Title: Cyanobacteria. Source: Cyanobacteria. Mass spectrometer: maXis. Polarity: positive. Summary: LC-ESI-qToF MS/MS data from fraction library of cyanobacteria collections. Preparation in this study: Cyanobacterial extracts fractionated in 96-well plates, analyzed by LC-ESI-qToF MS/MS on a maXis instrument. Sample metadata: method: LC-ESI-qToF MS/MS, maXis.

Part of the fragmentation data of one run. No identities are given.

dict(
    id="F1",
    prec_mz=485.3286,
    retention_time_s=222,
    moz=np.array([179.113, 199.151, 241.088, 245.146, 268.061, 352.879, 369.256, 400.387, 406.117, 408.864, 425.307, 435.019, 439.146, 441.328, 449.229, 451.287, 451.323, 453.183, 455.257, 465.286, 468.849, 469.228, 470.300, 483.308, 485.323]),
    relInt=np.array([1, 2, 1, 1, 2, 2, 1, 2, 1, 1, 1, 1, 1, 2, 2, 1, 1, 2, 1, 2, 2, 2, 2, 67, 100])
)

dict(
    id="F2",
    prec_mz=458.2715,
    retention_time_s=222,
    moz=np.array([52.964, 107.084, 126.064, 131.079, 132.092, 133.101, 135.116, 147.117, 153.067, 157.104, 165.097, 171.081, 175.112, 187.115, 196.120, 201.127, 207.114, 221.093, 221.142, 229.189, 257.226, 263.206, 324.211, 331.232, 332.243, 381.329, 401.219, 401.263, 407.291, 413.120, 417.259, 423.255, 425.306, 428.256, 441.264, 458.267]),
    relInt=np.array([6, 5, 5, 5, 6, 11, 5, 5, 5, 6, 5, 5, 6, 5, 5, 5, 6, 6, 5, 8, 6, 6, 5, 5, 6, 8, 5, 6, 7, 5, 7, 5, 17, 5, 5, 100])
)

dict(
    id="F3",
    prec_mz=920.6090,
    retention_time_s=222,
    moz=np.array([151.038, 172.035, 203.181, 216.106, 303.119, 313.182, 330.175, 352.867, 399.225, 403.247, 412.279, 423.247, 428.257, 443.336, 445.234, 458.267, 459.272, 460.413, 461.147, 463.240, 477.258, 483.305, 484.315, 485.320, 486.325, 486.382, 499.271, 517.268, 599.339, 624.434, 642.745, 752.233, 789.982, 854.475, 918.483, 918.584]),
    relInt=np.array([8, 12, 8, 8, 8, 10, 8, 8, 8, 9, 9, 11, 20, 10, 9, 100, 27, 9, 8, 16, 8, 58, 18, 56, 13, 8, 8, 8, 10, 8, 9, 9, 21, 9, 11, 21])
)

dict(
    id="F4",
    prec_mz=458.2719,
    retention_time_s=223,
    moz=np.array([136.060, 175.141, 181.100, 209.134, 217.099, 221.119, 229.193, 230.124, 237.125, 239.164, 240.166, 261.154, 267.175, 277.187, 280.220, 285.195, 286.156, 291.211, 295.209, 297.214, 313.222, 323.026, 331.227, 332.224, 381.305, 383.138, 388.861, 397.224, 406.245, 409.717, 414.269, 415.327, 423.323, 425.304, 436.032, 448.751]),
    relInt=np.array([62, 63, 56, 68, 67, 63, 100, 62, 56, 72, 62, 56, 56, 54, 70, 65, 58, 63, 63, 58, 61, 58, 57, 56, 65, 61, 54, 56, 68, 67, 62, 70, 56, 91, 56, 58])
)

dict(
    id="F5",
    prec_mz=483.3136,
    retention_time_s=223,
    moz=np.array([121.065, 137.097, 145.020, 150.095, 152.946, 152.964, 169.101, 171.112, 177.164, 205.154, 213.011, 216.926, 233.067, 278.149, 278.175, 295.231, 300.244, 301.158, 313.158, 335.398, 338.975, 352.210, 409.270, 415.266, 416.195, 439.283, 441.311, 444.247, 448.277, 451.283, 465.288, 467.364, 469.272, 480.262, 481.324, 483.308]),
    relInt=np.array([7, 7, 6, 7, 6, 7, 5, 6, 6, 6, 6, 8, 6, 6, 5, 6, 6, 5, 6, 6, 9, 5, 7, 6, 6, 6, 7, 6, 6, 7, 5, 6, 5, 6, 6, 100])
)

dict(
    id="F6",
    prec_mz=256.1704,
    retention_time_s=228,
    moz=np.array([96.025, 135.084, 136.009, 142.909, 143.107, 158.105, 159.005, 169.059, 178.047, 179.111, 185.131, 197.084, 198.186, 200.008, 200.202, 206.015, 214.142, 215.092, 219.135, 223.939, 224.112, 230.193, 239.142, 256.167]),
    relInt=np.array([10, 6, 6, 6, 6, 7, 6, 7, 6, 7, 9, 6, 6, 6, 7, 6, 8, 5, 8, 6, 8, 6, 7, 100])
)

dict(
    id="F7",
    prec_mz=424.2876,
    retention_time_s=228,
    moz=np.array([95.088, 150.020, 157.111, 183.119, 187.110, 195.139, 197.140, 199.117, 213.128, 213.168, 214.131, 217.099, 222.123, 227.956, 242.158, 256.174, 257.147, 261.215, 282.128, 288.923, 306.210, 315.204, 319.250, 328.261, 337.066, 338.170, 347.253, 365.013, 367.038, 380.238, 380.692, 392.180, 407.256, 413.718, 421.257, 422.143]),
    relInt=np.array([42, 41, 42, 37, 39, 40, 38, 54, 42, 36, 52, 41, 40, 41, 40, 47, 42, 39, 45, 37, 41, 59, 37, 36, 49, 37, 37, 51, 39, 39, 42, 46, 50, 45, 100, 37])
)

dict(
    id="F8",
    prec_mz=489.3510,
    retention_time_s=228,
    moz=np.array([124.019, 133.981, 159.115, 160.133, 189.159, 191.110, 209.086, 223.204, 236.106, 256.167, 257.166, 259.161, 262.164, 265.156, 273.220, 274.178, 275.180, 297.259, 317.255, 331.192, 343.231, 350.259, 357.194, 363.995, 402.300, 405.103, 408.140, 419.005, 429.260, 441.229, 446.339, 452.167, 456.314, 464.203, 473.303, 487.364]),
    relInt=np.array([6, 6, 4, 6, 5, 5, 5, 6, 5, 100, 16, 5, 5, 5, 5, 5, 13, 5, 7, 5, 5, 6, 5, 5, 5, 5, 6, 5, 5, 5, 6, 5, 5, 5, 5, 5])
)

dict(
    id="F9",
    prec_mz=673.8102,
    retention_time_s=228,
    moz=np.array([184.955, 195.100, 256.161, 258.165, 271.079, 278.885, 283.179, 289.173, 294.135, 300.924, 304.666, 333.915, 346.005, 351.936, 352.950, 358.202, 358.281, 399.822, 425.231, 435.874, 436.132, 436.415, 436.469, 437.193, 438.195, 439.201, 440.222, 441.298, 445.238, 466.100, 527.039, 546.776, 589.892, 605.130, 671.798, 673.805]),
    relInt=np.array([4, 4, 4, 4, 4, 6, 5, 4, 4, 4, 4, 8, 5, 6, 4, 3, 5, 4, 4, 5, 5, 3, 5, 100, 83, 14, 4, 5, 4, 4, 4, 5, 4, 4, 7, 6])
)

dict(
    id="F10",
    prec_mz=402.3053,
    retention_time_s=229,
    moz=np.array([105.071, 110.061, 129.073, 132.058, 145.102, 147.117, 151.126, 159.115, 166.124, 167.127, 168.085, 168.125, 176.117, 180.141, 189.124, 192.138, 198.018, 205.165, 230.157, 232.173, 232.205, 234.184, 248.203, 255.169, 285.228, 286.029, 338.228, 354.280, 366.278, 367.237, 372.290, 372.721, 373.291, 387.244, 400.315, 402.301]),
    relInt=np.array([1, 2, 2, 1, 1, 1, 1, 1, 16, 3, 1, 2, 2, 3, 1, 1, 2, 1, 1, 1, 2, 2, 1, 1, 1, 1, 1, 3, 1, 1, 16, 1, 10, 1, 2, 100])
)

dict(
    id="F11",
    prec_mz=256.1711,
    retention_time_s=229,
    moz=np.array([98.978, 118.968, 132.012, 137.094, 139.004, 147.117, 151.043, 162.869, 165.902, 171.050, 185.012, 187.151, 205.074, 205.904, 208.172, 212.109, 213.933, 219.191, 225.096, 256.168]),
    relInt=np.array([5, 3, 3, 4, 4, 7, 5, 5, 5, 5, 5, 3, 3, 3, 4, 4, 3, 3, 5, 100])
)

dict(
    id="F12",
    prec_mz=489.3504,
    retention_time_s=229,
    moz=np.array([129.014, 149.027, 175.081, 191.140, 236.155, 251.069, 256.167, 257.096, 257.171, 258.172, 259.173, 272.135, 274.178, 275.111, 275.180, 282.225, 290.166, 295.036, 295.173, 311.112, 321.055, 333.139, 342.207, 362.243, 372.195, 397.252, 397.327, 401.124, 414.277, 429.261, 448.329, 454.260, 460.793, 466.083, 482.279, 486.287]),
    relInt=np.array([4, 5, 4, 5, 3, 4, 100, 4, 18, 6, 3, 4, 20, 4, 7, 3, 3, 5, 4, 4, 4, 3, 4, 4, 3, 3, 3, 4, 5, 4, 3, 3, 4, 4, 4, 4])
)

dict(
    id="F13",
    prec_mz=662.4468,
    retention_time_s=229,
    moz=np.array([133.105, 135.017, 146.052, 175.154, 237.125, 239.161, 246.122, 256.169, 261.164, 297.976, 389.242, 398.895, 399.257, 400.247, 426.250, 427.285, 428.054, 429.261, 430.263, 431.267, 432.431, 437.199, 447.278, 453.176, 455.720, 527.258, 530.814, 536.348, 555.333, 555.562, 584.169, 607.398, 609.327, 620.418, 654.029, 662.445]),
    relInt=np.array([6, 3, 4, 3, 4, 3, 4, 28, 5, 4, 4, 5, 11, 10, 4, 4, 4, 100, 38, 10, 4, 6, 3, 4, 4, 4, 4, 3, 4, 4, 4, 4, 4, 4, 3, 5])
)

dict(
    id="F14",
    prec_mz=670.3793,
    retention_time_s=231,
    moz=np.array([190.017, 226.175, 257.165, 263.128, 267.162, 288.947, 291.160, 303.164, 315.154, 315.207, 318.728, 327.152, 333.114, 335.227, 371.171, 421.235, 429.267, 437.193, 438.196, 438.245, 439.199, 439.258, 439.317, 441.304, 452.247, 453.306, 471.243, 535.275, 549.767, 574.371, 593.213, 614.239, 623.232]),
    relInt=np.array([9, 8, 7, 7, 8, 7, 7, 7, 7, 6, 8, 8, 6, 9, 8, 7, 5, 100, 51, 6, 17, 6, 8, 7, 7, 7, 6, 7, 8, 7, 7, 7, 6])
)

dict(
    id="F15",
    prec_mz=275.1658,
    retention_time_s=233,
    moz=np.array([107.086, 119.094, 121.102, 129.068, 142.121, 154.943, 175.141, 180.969, 193.120, 195.954, 197.128, 199.092, 204.132, 213.171, 214.040, 217.113, 222.120, 225.132, 233.149, 235.128, 235.162, 236.981, 243.156, 253.006, 254.918, 257.146, 259.241, 263.157, 273.101, 273.146, 273.215]),
    relInt=np.array([93, 77, 73, 70, 60, 63, 72, 73, 63, 78, 68, 65, 65, 65, 85, 72, 100, 73, 65, 72, 68, 58, 80, 72, 70, 70, 78, 78, 73, 73, 67])
)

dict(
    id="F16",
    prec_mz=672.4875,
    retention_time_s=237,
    moz=np.array([157.103, 170.090, 185.106, 195.152, 218.914, 243.103, 244.234, 250.140, 265.133, 266.207, 267.214, 268.125, 269.149, 333.211, 337.229, 359.253, 368.098, 394.843, 397.100, 399.251, 400.246, 406.208, 413.281, 427.243, 429.261, 430.263, 436.298, 447.267, 468.400, 483.345, 485.113, 500.240, 504.347, 580.270, 595.068, 636.850]),
    relInt=np.array([8, 8, 9, 9, 8, 9, 10, 8, 8, 85, 15, 12, 8, 9, 9, 9, 8, 8, 9, 13, 9, 9, 12, 13, 100, 45, 8, 9, 9, 9, 8, 10, 8, 10, 8, 8])
)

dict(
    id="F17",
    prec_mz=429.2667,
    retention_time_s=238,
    moz=np.array([132.944, 148.091, 150.947, 175.146, 183.106, 187.053, 188.143, 207.102, 215.154, 223.115, 226.960, 229.747, 243.085, 247.175, 256.128, 261.112, 262.190, 266.213, 286.999, 297.688, 301.127, 321.212, 349.182, 350.166, 351.060, 351.169, 352.901, 361.252, 367.227, 368.973, 383.192, 389.136, 392.223, 399.257, 400.248, 429.261]),
    relInt=np.array([5, 5, 5, 4, 5, 5, 6, 8, 5, 5, 6, 6, 4, 5, 6, 5, 5, 5, 5, 5, 5, 4, 5, 6, 5, 5, 6, 5, 5, 5, 5, 5, 5, 7, 5, 100])
)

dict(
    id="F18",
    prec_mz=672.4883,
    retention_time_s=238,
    moz=np.array([197.137, 263.125, 266.135, 266.209, 266.267, 267.214, 268.276, 270.181, 324.885, 349.002, 353.151, 355.203, 361.770, 367.164, 389.265, 399.247, 400.263, 407.184, 417.873, 418.903, 429.261, 430.008, 430.264, 432.191, 433.253, 436.269, 447.281, 448.267, 512.279, 527.066, 527.861, 551.261, 587.261, 611.308, 669.445, 670.218]),
    relInt=np.array([4, 5, 4, 69, 4, 18, 6, 9, 4, 5, 5, 5, 5, 5, 5, 6, 5, 4, 4, 5, 100, 4, 23, 4, 4, 4, 4, 4, 4, 5, 4, 4, 5, 4, 4, 4])
)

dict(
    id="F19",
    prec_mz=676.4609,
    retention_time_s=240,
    moz=np.array([251.066, 266.204, 269.094, 270.181, 273.141, 275.837, 281.173, 288.153, 288.198, 289.196, 313.108, 313.168, 332.182, 339.177, 341.206, 344.341, 354.169, 369.210, 399.245, 426.820, 429.260, 429.388, 430.263, 432.192, 437.184, 459.235, 493.216, 536.140, 539.981, 599.188, 603.315, 605.379, 627.317, 634.489, 673.415, 676.454]),
    relInt=np.array([4, 4, 4, 53, 6, 4, 5, 5, 4, 5, 5, 4, 4, 4, 4, 5, 4, 4, 4, 4, 100, 5, 24, 9, 6, 10, 4, 5, 4, 4, 4, 4, 5, 4, 4, 19])
)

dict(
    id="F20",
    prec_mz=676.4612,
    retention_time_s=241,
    moz=np.array([135.015, 160.123, 217.988, 220.132, 270.143, 270.184, 271.188, 273.150, 275.170, 288.198, 304.010, 315.161, 317.085, 321.208, 346.205, 354.236, 359.669, 370.975, 399.240, 427.289, 429.261, 429.925, 430.262, 431.273, 434.268, 439.237, 477.253, 517.842, 596.171, 600.932, 615.269, 627.102, 654.899, 673.409, 674.448, 676.454]),
    relInt=np.array([11, 7, 7, 9, 7, 49, 16, 10, 11, 15, 11, 8, 9, 7, 7, 8, 7, 8, 8, 7, 100, 7, 20, 12, 8, 8, 8, 7, 7, 8, 8, 9, 7, 8, 8, 10])
)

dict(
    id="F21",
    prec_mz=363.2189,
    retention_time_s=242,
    moz=np.array([119.090, 123.112, 137.059, 141.143, 158.961, 161.094, 185.033, 204.177, 207.910, 211.113, 213.127, 223.163, 245.177, 258.936, 259.109, 260.142, 263.196, 264.039, 271.168, 275.206, 279.062, 283.159, 284.201, 286.911, 303.235, 304.121, 315.196, 319.247, 320.674, 322.122, 340.145, 342.247, 343.182, 347.227, 360.252, 361.238]),
    relInt=np.array([24, 23, 25, 25, 28, 23, 23, 25, 30, 26, 31, 25, 26, 25, 28, 24, 36, 30, 28, 25, 27, 27, 28, 27, 31, 28, 46, 31, 25, 29, 25, 24, 24, 25, 28, 100])
)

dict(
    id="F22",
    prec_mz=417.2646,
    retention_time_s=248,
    moz=np.array([105.075, 124.045, 127.147, 139.077, 179.113, 200.081, 205.091, 207.119, 217.116, 223.133, 224.090, 229.243, 239.139, 271.918, 291.156, 292.159, 299.210, 312.137, 321.248, 334.202, 335.219, 336.222, 350.882, 355.162, 370.791, 373.166, 377.202, 381.321, 383.157, 397.309, 398.271, 407.204, 413.006, 414.297, 415.172, 417.261]),
    relInt=np.array([6, 8, 6, 8, 7, 8, 7, 8, 8, 6, 6, 9, 6, 7, 6, 7, 8, 7, 6, 7, 8, 6, 7, 9, 6, 6, 6, 7, 7, 8, 7, 9, 7, 14, 6, 100])
)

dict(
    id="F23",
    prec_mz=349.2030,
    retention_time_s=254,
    moz=np.array([101.061, 121.101, 125.098, 129.068, 152.948, 157.103, 158.964, 170.103, 193.153, 202.175, 203.146, 211.147, 233.155, 237.075, 248.977, 249.916, 255.211, 259.198, 266.983, 268.715, 277.230, 283.104, 287.241, 287.983, 289.153, 298.199, 299.193, 301.220, 302.212, 303.191, 306.144, 315.188, 317.269, 333.182, 347.228, 349.199]),
    relInt=np.array([8, 9, 6, 6, 8, 6, 6, 6, 8, 8, 7, 6, 9, 7, 8, 7, 6, 6, 6, 6, 13, 6, 7, 11, 6, 9, 8, 6, 8, 6, 7, 6, 7, 8, 9, 100])
)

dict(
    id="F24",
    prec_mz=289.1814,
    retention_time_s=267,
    moz=np.array([105.071, 121.104, 135.120, 136.903, 137.113, 137.131, 140.064, 140.092, 145.103, 151.067, 152.946, 160.113, 161.136, 187.131, 189.164, 205.196, 222.129, 237.100, 246.156, 247.040, 251.201, 252.123, 271.239, 272.246, 273.217, 287.074, 287.128, 287.200, 287.248, 287.281, 287.314, 289.178]),
    relInt=np.array([5, 5, 5, 5, 3, 4, 4, 5, 4, 5, 7, 4, 4, 4, 5, 4, 4, 4, 4, 3, 4, 4, 4, 4, 11, 3, 4, 4, 4, 5, 8, 100])
)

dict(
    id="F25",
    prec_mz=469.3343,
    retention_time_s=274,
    moz=np.array([135.045, 145.104, 147.119, 155.144, 157.106, 186.990, 190.961, 206.141, 247.172, 249.074, 259.161, 266.168, 266.983, 271.132, 272.171, 275.140, 279.195, 319.229, 323.237, 340.042, 343.120, 351.228, 383.664, 389.289, 402.104, 407.260, 408.039, 429.269, 437.887, 449.269, 454.310, 459.542, 466.326, 466.366, 467.314, 469.328]),
    relInt=np.array([7, 8, 10, 7, 7, 7, 7, 9, 6, 8, 6, 8, 9, 8, 8, 6, 7, 8, 7, 6, 7, 7, 7, 7, 8, 8, 10, 7, 7, 6, 7, 7, 8, 7, 14, 100])
)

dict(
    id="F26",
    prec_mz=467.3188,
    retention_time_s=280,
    moz=np.array([121.113, 189.085, 226.959, 232.141, 233.143, 239.142, 240.152, 262.186, 273.235, 302.167, 308.156, 312.207, 316.904, 330.243, 337.209, 355.214, 359.992, 372.889, 379.225, 382.222, 386.153, 388.229, 389.280, 389.327, 389.948, 393.196, 397.290, 405.320, 407.180, 447.309, 449.243, 459.259, 464.288, 465.416, 465.541, 467.313]),
    relInt=np.array([4, 5, 3, 5, 4, 4, 5, 3, 5, 4, 3, 3, 4, 6, 7, 4, 5, 6, 3, 4, 5, 3, 5, 3, 4, 6, 3, 4, 3, 5, 5, 4, 4, 4, 4, 100])
)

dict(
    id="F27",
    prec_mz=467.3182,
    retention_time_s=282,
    moz=np.array([119.087, 133.015, 135.079, 158.962, 184.071, 186.101, 241.165, 243.941, 247.134, 283.872, 300.913, 306.172, 321.172, 329.246, 338.700, 341.298, 349.161, 357.272, 389.241, 393.196, 397.207, 402.974, 423.058, 432.358, 437.241, 438.328, 439.353, 439.704, 442.923, 448.274, 450.226, 451.249, 451.320, 464.280, 465.299, 467.313]),
    relInt=np.array([7, 5, 5, 5, 6, 5, 5, 6, 5, 5, 4, 5, 4, 5, 5, 5, 5, 5, 5, 7, 4, 5, 5, 5, 4, 4, 5, 6, 5, 5, 5, 5, 6, 5, 8, 100])
)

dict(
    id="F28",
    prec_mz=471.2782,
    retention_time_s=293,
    moz=np.array([130.126, 135.077, 143.097, 163.110, 172.988, 198.948, 234.052, 238.079, 263.164, 267.126, 269.996, 273.038, 275.134, 283.179, 286.005, 330.128, 348.225, 372.229, 382.266, 385.931, 395.206, 401.084, 406.080, 413.270, 413.305, 426.857, 429.966, 430.272, 433.315, 455.339, 461.151, 468.349, 469.304, 469.316, 469.392, 471.271]),
    relInt=np.array([10, 8, 11, 7, 7, 7, 7, 10, 10, 8, 10, 7, 10, 7, 7, 8, 8, 8, 7, 7, 9, 8, 7, 9, 7, 11, 8, 8, 7, 7, 7, 7, 9, 13, 22, 100])
)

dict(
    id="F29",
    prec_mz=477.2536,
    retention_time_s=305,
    moz=np.array([137.048, 159.082, 161.094, 171.073, 175.115, 182.084, 187.112, 191.137, 205.191, 219.012, 233.164, 257.111, 271.076, 273.094, 323.226, 330.251, 345.172, 352.064, 357.178, 357.667, 381.247, 401.462, 406.048, 407.212, 413.285, 423.292, 432.437, 438.266, 441.283, 443.262, 446.784, 460.216, 473.574, 475.269, 475.325, 477.252]),
    relInt=np.array([7, 7, 8, 6, 7, 9, 7, 7, 6, 5, 8, 6, 7, 8, 9, 7, 7, 7, 6, 7, 7, 6, 5, 6, 6, 6, 5, 7, 6, 6, 5, 6, 6, 8, 7, 100])
)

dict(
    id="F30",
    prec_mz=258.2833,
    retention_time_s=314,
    moz=np.array([142.078, 149.097, 179.007, 190.168, 194.961, 207.168, 216.979, 219.095, 231.169, 235.971, 243.140, 258.280]),
    relInt=np.array([6, 6, 8, 7, 5, 6, 6, 11, 6, 6, 5, 100])
)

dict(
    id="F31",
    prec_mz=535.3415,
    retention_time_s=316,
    moz=np.array([206.110, 234.159, 237.133, 251.259, 266.974, 271.128, 280.260, 285.060, 289.191, 304.198, 318.164, 320.172, 322.198, 323.203, 324.210, 328.936, 337.131, 345.209, 349.065, 417.278, 418.296, 435.280, 435.318, 453.848, 455.316, 459.666, 464.250, 466.315, 475.276, 476.212, 479.364, 479.904, 520.182, 533.136, 533.314, 535.335]),
    relInt=np.array([5, 5, 6, 7, 5, 5, 9, 5, 6, 6, 6, 6, 27, 13, 9, 7, 6, 7, 11, 7, 6, 10, 8, 5, 6, 5, 6, 5, 7, 5, 5, 5, 5, 7, 8, 100])
)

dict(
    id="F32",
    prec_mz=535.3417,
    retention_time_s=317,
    moz=np.array([172.134, 191.108, 220.079, 226.952, 262.277, 262.706, 262.935, 266.980, 273.137, 282.182, 292.897, 313.228, 322.197, 323.205, 324.086, 324.207, 356.904, 389.065, 406.165, 413.116, 417.272, 418.276, 422.850, 425.838, 428.932, 435.286, 456.204, 472.865, 493.327, 496.283, 497.334, 498.027, 521.862, 532.246, 533.328, 535.337]),
    relInt=np.array([2, 3, 3, 3, 3, 3, 2, 3, 2, 3, 3, 3, 17, 9, 3, 3, 3, 2, 3, 2, 3, 3, 2, 3, 2, 5, 3, 3, 3, 3, 3, 2, 3, 3, 4, 100])
)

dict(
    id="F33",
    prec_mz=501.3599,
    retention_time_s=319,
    moz=np.array([93.071, 146.926, 147.083, 149.095, 153.025, 173.109, 193.157, 229.195, 251.173, 256.018, 303.185, 311.228, 333.139, 345.860, 362.929, 369.225, 371.868, 374.193, 391.230, 395.093, 402.942, 434.682, 436.277, 436.339, 437.238, 440.284, 452.996, 456.288, 466.026, 476.288, 481.284, 483.341, 484.373, 499.346, 499.375, 501.353]),
    relInt=np.array([11, 11, 8, 8, 10, 9, 11, 8, 7, 7, 10, 8, 8, 7, 10, 10, 7, 7, 10, 9, 11, 8, 7, 7, 8, 8, 10, 8, 9, 7, 9, 8, 10, 17, 17, 100])
)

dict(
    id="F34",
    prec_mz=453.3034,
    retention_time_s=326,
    moz=np.array([176.122, 185.101, 192.060, 193.024, 205.157, 205.199, 210.114, 214.145, 245.121, 249.168, 250.175, 253.148, 267.162, 285.188, 301.079, 315.196, 317.184, 319.229, 323.244, 324.136, 333.146, 341.195, 351.165, 354.229, 371.189, 389.223, 395.180, 411.229, 414.252, 415.047, 437.331, 438.278, 450.331, 451.284, 451.388, 453.301]),
    relInt=np.array([10, 11, 8, 9, 9, 8, 10, 9, 16, 9, 10, 9, 9, 8, 8, 9, 8, 10, 9, 9, 9, 9, 8, 9, 9, 9, 10, 11, 8, 8, 9, 8, 24, 14, 9, 100])
)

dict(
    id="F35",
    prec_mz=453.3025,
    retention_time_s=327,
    moz=np.array([132.040, 172.957, 175.115, 177.167, 182.111, 193.154, 205.114, 205.154, 211.154, 233.022, 233.110, 233.159, 245.118, 248.127, 259.808, 280.910, 327.228, 353.193, 359.258, 374.148, 375.137, 392.266, 396.082, 405.315, 413.272, 419.322, 432.321, 433.332, 433.845, 438.204, 438.332, 450.332, 451.218, 451.281, 451.340, 453.298]),
    relInt=np.array([4, 3, 3, 4, 5, 3, 3, 4, 3, 4, 4, 3, 4, 3, 4, 4, 4, 4, 3, 4, 4, 4, 4, 4, 3, 4, 11, 5, 4, 4, 5, 10, 4, 10, 9, 100])
)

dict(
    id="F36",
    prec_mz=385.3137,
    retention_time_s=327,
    moz=np.array([91.057, 105.006, 107.088, 107.111, 128.060, 148.086, 149.102, 149.137, 155.082, 159.125, 163.152, 172.108, 178.169, 193.085, 199.145, 219.097, 233.004, 234.869, 256.181, 276.241, 307.256, 308.034, 323.194, 333.263, 334.270, 334.361, 341.223, 350.293, 362.929, 367.294, 370.224, 371.224, 383.161, 385.310]),
    relInt=np.array([8, 8, 5, 7, 8, 9, 20, 8, 8, 7, 9, 11, 7, 8, 9, 7, 7, 8, 11, 7, 7, 7, 7, 8, 7, 9, 16, 8, 8, 7, 7, 10, 9, 100])
)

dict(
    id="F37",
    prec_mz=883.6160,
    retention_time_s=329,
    moz=np.array([135.002, 226.956, 265.993, 281.220, 297.159, 317.213, 373.224, 391.329, 393.304, 441.304, 451.275, 452.298, 453.296, 454.301, 454.395, 455.310, 457.320, 469.302, 499.160, 514.439, 518.187, 533.826, 592.049, 601.333, 683.855, 702.874, 722.774, 742.702, 766.864, 802.935, 822.202, 822.339, 822.818, 829.871, 830.272, 856.599]),
    relInt=np.array([5, 5, 6, 6, 5, 6, 6, 6, 7, 5, 7, 6, 100, 44, 5, 8, 8, 5, 6, 5, 5, 5, 7, 7, 6, 5, 5, 5, 5, 6, 6, 5, 6, 6, 5, 6])
)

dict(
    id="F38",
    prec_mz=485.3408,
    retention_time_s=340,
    moz=np.array([119.085, 142.101, 145.958, 147.117, 161.134, 179.068, 189.132, 213.144, 215.101, 226.953, 229.126, 257.188, 260.967, 297.025, 316.203, 325.179, 330.062, 336.919, 358.150, 372.251, 373.251, 383.273, 391.218, 405.867, 421.246, 422.019, 424.200, 461.215, 467.338, 467.884, 468.275, 477.339, 482.846, 483.194, 483.305, 483.340]),
    relInt=np.array([13, 14, 14, 13, 14, 13, 13, 18, 18, 14, 14, 14, 13, 17, 13, 13, 14, 13, 19, 100, 50, 13, 14, 13, 15, 17, 15, 13, 14, 13, 13, 19, 14, 23, 25, 13])
)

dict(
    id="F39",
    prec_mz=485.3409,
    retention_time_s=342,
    moz=np.array([129.052, 137.050, 142.121, 147.114, 155.094, 162.943, 173.098, 175.157, 197.078, 216.173, 230.169, 257.197, 277.200, 321.222, 328.268, 345.246, 361.232, 363.266, 372.252, 373.212, 373.254, 402.874, 404.261, 408.299, 421.239, 422.240, 424.195, 439.854, 442.197, 443.124, 464.040, 469.374, 477.735, 482.824, 483.352, 485.336]),
    relInt=np.array([6, 5, 6, 7, 6, 6, 6, 5, 8, 5, 6, 6, 6, 7, 7, 7, 6, 6, 16, 6, 9, 6, 7, 6, 11, 6, 7, 6, 8, 7, 6, 6, 6, 7, 15, 100])
)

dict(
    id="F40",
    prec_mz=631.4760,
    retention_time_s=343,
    moz=np.array([133.082, 195.069, 221.063, 225.108, 231.085, 233.155, 241.072, 243.134, 243.177, 266.181, 271.125, 325.114, 325.139, 326.209, 327.229, 328.233, 329.242, 331.230, 334.848, 339.184, 342.195, 345.229, 345.255, 348.169, 362.919, 439.266, 440.021, 457.973, 487.241, 489.110, 497.041, 498.177, 546.970, 565.790, 573.312, 588.370]),
    relInt=np.array([12, 8, 9, 9, 9, 10, 10, 7, 10, 8, 8, 8, 9, 8, 100, 43, 6, 6, 12, 7, 7, 8, 10, 8, 15, 8, 9, 8, 12, 9, 9, 8, 8, 9, 9, 9])
)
